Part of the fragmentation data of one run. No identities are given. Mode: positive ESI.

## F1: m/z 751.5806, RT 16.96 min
{"moz": [320.149,338.158,450.284,321.150,562.409,313.178,451.289,339.162,563.413,302.138],
 "RelativeIntensity": [100,39,34,19,19,15,9,7,7,6]}

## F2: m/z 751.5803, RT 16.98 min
{"moz": [320.148,338.158,450.284,321.151,562.410,313.178,451.286,339.161,563.412,302.137],
 "RelativeIntensity": [100,38,32,19,17,15,9,7,7,6]}

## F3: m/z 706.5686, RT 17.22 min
{"moz": [168.036,409.381,706.566,191.178,410.383,276.127,151.010,167.040,217.195,294.133],
 "RelativeIntensity": [100,69,34,28,22,22,19,19,11,10]}

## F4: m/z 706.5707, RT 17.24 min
{"moz": [168.037,409.380,706.572,191.178,410.386,294.133,151.011,276.119,205.197,203.178],
 "RelativeIntensity": [100,88,86,41,26,21,20,18,10,9]}

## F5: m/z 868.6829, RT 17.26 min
{"moz": [706.632,707.636,708.640,688.622,868.685,707.727,689.625,437.410],
 "RelativeIntensity": [100,48,11,8,6,3,3,3]}

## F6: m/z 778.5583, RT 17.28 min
{"moz": [295.168,267.172,313.178,296.170,268.176,277.157,211.040,253.121,314.180,227.105],
 "RelativeIntensity": [100,59,55,18,13,12,11,10,9,9]}

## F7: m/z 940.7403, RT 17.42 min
{"moz": [760.680,761.683,742.669,743.671,762.686,922.732,923.736,261.220,278.245,744.681],
 "RelativeIntensity": [100,53,25,12,11,8,5,4,3,3]}

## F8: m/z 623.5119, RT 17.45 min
{"moz": [409.380,191.177,137.132,410.384,109.102,259.240,123.116,219.212,425.375,217.194],
 "RelativeIntensity": [100,25,21,20,14,13,11,10,9,9]}

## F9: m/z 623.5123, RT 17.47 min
{"moz": [409.382,410.384,137.132,217.196,191.178,423.392,149.129,203.178,123.116,424.403],
 "RelativeIntensity": [100,20,16,10,9,9,8,8,6,6]}

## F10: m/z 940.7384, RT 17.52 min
{"moz": [760.678,761.680,742.669,762.685,743.671,776.744,922.729,392.167,777.749,923.733],
 "RelativeIntensity": [100,50,20,12,8,7,7,7,5,4]}

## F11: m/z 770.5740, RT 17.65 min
{"moz": [381.154,437.217,285.095,325.089,567.352,341.158,307.080,283.080,267.084,583.421],
 "RelativeIntensity": [100,65,61,36,33,32,31,27,24,23]}

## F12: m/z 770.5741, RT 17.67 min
{"moz": [381.152,285.095,437.217,341.158,265.070,325.090,267.085,339.143,283.079,583.419],
 "RelativeIntensity": [100,77,71,51,44,42,41,38,35,33]}

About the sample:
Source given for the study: eudicotyledons
MS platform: Maxis II q-TOF
Preparation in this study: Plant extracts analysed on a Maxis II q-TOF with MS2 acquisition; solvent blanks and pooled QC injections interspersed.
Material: main branch
Project: Various plant parts
Tags: Euphorbia, LC-MS
MassIVE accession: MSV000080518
